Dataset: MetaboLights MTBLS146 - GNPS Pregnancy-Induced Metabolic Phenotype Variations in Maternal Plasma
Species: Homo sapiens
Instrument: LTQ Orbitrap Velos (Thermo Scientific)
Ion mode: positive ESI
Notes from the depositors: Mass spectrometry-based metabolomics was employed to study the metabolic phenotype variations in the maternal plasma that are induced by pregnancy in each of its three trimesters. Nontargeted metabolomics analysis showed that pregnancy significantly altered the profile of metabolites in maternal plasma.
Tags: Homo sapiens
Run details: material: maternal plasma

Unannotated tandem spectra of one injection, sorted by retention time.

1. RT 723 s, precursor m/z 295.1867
m/z 179.221, 2 / 183.091, 100 / 219.088, 6 / 223.126, 4 / 225.039, 2 / 232.919, 70 / 234.013, 4 / 251.219, 4 / 252.313, 3 / 253.250, 2 / 264.210, 3 / 265.228, 14 / 266.215, 3 / 277.311, 54 / 280.297, 4

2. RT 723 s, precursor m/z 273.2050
m/z 111.086, 4 / 129.064, 5 / 143.063, 71 / 161.053, 100 / 241.125, 17 / 255.211, 3

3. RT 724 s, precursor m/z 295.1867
m/z 161.185, 3 / 183.035, 100 / 193.089, 2 / 211.028, 3 / 218.992, 4 / 221.228, 2 / 223.206, 2 / 231.293, 3 / 232.901, 81 / 233.865, 4 / 237.208, 3 / 238.109, 3 / 239.264, 6 / 249.242, 9 / 251.069, 7 / 262.292, 3 / 263.305, 15 / 264.835, 11 / 266.250, 3 / 277.248, 62 / 283.080, 3

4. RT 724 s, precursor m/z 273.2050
m/z 111.075, 3 / 129.057, 6 / 143.081, 70 / 161.033, 100 / 229.115, 2 / 241.154, 16

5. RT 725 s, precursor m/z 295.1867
m/z 183.068, 100 / 207.183, 2 / 225.143, 2 / 232.887, 86 / 233.936, 3 / 249.984, 4 / 251.141, 7 / 263.150, 12 / 263.979, 2 / 265.241, 5 / 267.246, 5 / 268.210, 2 / 277.310, 36 / 279.299, 3

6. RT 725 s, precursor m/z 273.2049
m/z 111.065, 3 / 129.046, 6 / 143.043, 79 / 161.029, 100 / 241.175, 19 / 255.217, 2

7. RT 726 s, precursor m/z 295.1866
m/z 165.151, 3 / 183.029, 100 / 202.852, 3 / 223.277, 5 / 232.883, 85 / 233.977, 4 / 235.060, 2 / 237.292, 3 / 251.108, 8 / 252.094, 3 / 253.277, 2 / 254.249, 3 / 264.145, 6 / 265.087, 8 / 267.245, 9

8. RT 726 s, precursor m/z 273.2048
m/z 111.130, 3 / 129.051, 7 / 143.082, 73 / 161.105, 100 / 228.280, 2 / 230.184, 2 / 241.204, 17 / 255.200, 3

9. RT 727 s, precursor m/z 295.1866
m/z 143.094, 3 / 183.001, 80 / 211.184, 3 / 219.010, 4 / 223.016, 3 / 232.877, 100 / 233.921, 6 / 235.226, 3 / 237.277, 4 / 238.292, 5 / 239.022, 3 / 249.046, 4 / 250.296, 3 / 251.165, 4 / 253.222, 3 / 262.071, 6 / 263.248, 13 / 264.295, 3 / 265.194, 9 / 266.216, 2 / 267.296, 2 / 277.311, 43 / 278.225, 2 / 280.720, 3

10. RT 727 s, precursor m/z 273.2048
m/z 111.079, 4 / 129.063, 6 / 143.082, 80 / 161.080, 100 / 241.250, 17

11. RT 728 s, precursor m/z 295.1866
m/z 171.073, 2 / 183.045, 82 / 219.075, 2 / 223.196, 3 / 227.248, 3 / 232.909, 100 / 233.990, 4 / 237.239, 4 / 239.165, 3 / 251.044, 5 / 253.288, 3 / 262.262, 4 / 263.290, 13 / 264.124, 2 / 265.192, 8 / 267.271, 3 / 281.255, 3

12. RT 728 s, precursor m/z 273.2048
m/z 111.062, 3 / 129.043, 5 / 143.047, 71 / 161.037, 100 / 215.177, 2 / 227.248, 2 / 229.070, 2 / 230.048, 2 / 241.128, 17

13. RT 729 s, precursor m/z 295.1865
m/z 183.060, 92 / 211.135, 4 / 218.875, 6 / 221.158, 2 / 223.130, 4 / 232.913, 100 / 233.907, 4 / 245.296, 7 / 250.913, 6 / 252.017, 2 / 263.165, 20 / 265.211, 8 / 267.296, 3 / 277.318, 29 / 278.282, 4 / 280.192, 3 / 291.081, 2

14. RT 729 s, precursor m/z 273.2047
m/z 111.109, 3 / 129.113, 5 / 143.078, 75 / 161.081, 100 / 227.135, 4 / 228.162, 4 / 229.232, 2 / 241.191, 18 / 245.186, 3 / 255.196, 3

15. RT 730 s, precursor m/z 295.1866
m/z 127.168, 2 / 165.170, 2 / 183.030, 67 / 218.918, 4 / 225.182, 2 / 232.911, 100 / 233.892, 5 / 236.872, 2 / 250.293, 3 / 251.014, 11 / 263.303, 15 / 264.246, 5 / 265.165, 11 / 267.222, 3 / 277.302, 24 / 278.198, 3

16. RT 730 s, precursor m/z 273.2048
m/z 111.125, 4 / 129.081, 6 / 143.110, 70 / 161.070, 100 / 241.198, 17 / 255.281, 3

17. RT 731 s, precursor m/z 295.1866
m/z 183.034, 71 / 203.085, 2 / 218.971, 4 / 223.096, 4 / 232.907, 100 / 233.898, 7 / 237.207, 4 / 238.186, 3 / 251.078, 5 / 263.265, 8 / 265.043, 6 / 266.318, 3 / 267.177, 5 / 277.322, 16 / 278.238, 2 / 280.216, 4

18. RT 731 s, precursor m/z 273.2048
m/z 129.099, 7 / 143.097, 76 / 161.073, 100 / 215.143, 2 / 227.206, 2 / 228.096, 3 / 229.155, 2 / 230.173, 3 / 241.129, 17 / 255.102, 4

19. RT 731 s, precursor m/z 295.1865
m/z 134.900, 2 / 183.066, 81 / 203.010, 2 / 218.913, 6 / 223.086, 3 / 232.897, 100 / 233.883, 7 / 235.147, 4 / 237.175, 6 / 250.842, 18 / 252.139, 6 / 253.175, 4 / 259.105, 6 / 263.323, 10 / 264.268, 4 / 265.174, 14 / 266.215, 2 / 267.224, 9 / 268.735, 4 / 277.131, 26 / 278.200, 3 / 280.333, 2

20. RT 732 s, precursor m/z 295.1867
m/z 183.035, 69 / 218.988, 3 / 223.224, 4 / 232.908, 100 / 233.901, 9 / 237.222, 2 / 245.301, 3 / 251.130, 12 / 252.260, 3 / 253.171, 3 / 263.128, 14 / 265.078, 10 / 267.224, 4 / 277.311, 16 / 283.125, 2

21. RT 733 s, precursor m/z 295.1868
m/z 183.059, 61 / 197.035, 3 / 218.976, 5 / 221.185, 2 / 223.089, 3 / 232.899, 100 / 233.918, 6 / 251.046, 9 / 252.013, 3 / 259.322, 2 / 263.212, 13 / 264.138, 3 / 265.134, 7 / 267.086, 4 / 277.266, 14 / 280.349, 3

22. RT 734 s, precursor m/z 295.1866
m/z 183.044, 48 / 219.060, 4 / 222.971, 2 / 232.890, 100 / 234.022, 5 / 250.174, 3 / 251.034, 6 / 252.115, 4 / 263.064, 12 / 264.272, 7 / 265.191, 8 / 267.279, 3 / 277.269, 19 / 280.207, 3

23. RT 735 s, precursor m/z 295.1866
m/z 183.041, 43 / 199.136, 3 / 202.886, 2 / 218.758, 4 / 225.276, 3 / 232.875, 100 / 233.893, 5 / 238.142, 3 / 249.171, 3 / 251.111, 5 / 252.129, 2 / 259.320, 2 / 264.274, 4 / 265.123, 9 / 267.183, 5 / 277.305, 15 / 280.224, 2

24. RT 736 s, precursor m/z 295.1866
m/z 183.048, 33 / 218.867, 3 / 232.859, 100 / 233.938, 5 / 238.240, 3 / 251.109, 6 / 252.187, 5 / 263.231, 9 / 264.133, 4 / 265.078, 10 / 266.262, 2 / 267.277, 2 / 277.279, 18

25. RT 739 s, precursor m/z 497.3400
m/z 185.124, 7 / 479.549, 100

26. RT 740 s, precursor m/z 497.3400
m/z 185.118, 3 / 478.666, 100 / 479.566, 61

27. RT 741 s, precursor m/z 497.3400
m/z 185.105, 8 / 479.402, 100

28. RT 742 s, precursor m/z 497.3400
m/z 185.131, 7 / 479.525, 100

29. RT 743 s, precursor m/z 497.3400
m/z 185.073, 11 / 258.156, 3 / 479.328, 100 / 480.093, 3

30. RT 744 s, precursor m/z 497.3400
m/z 185.148, 4 / 478.751, 100 / 479.671, 54
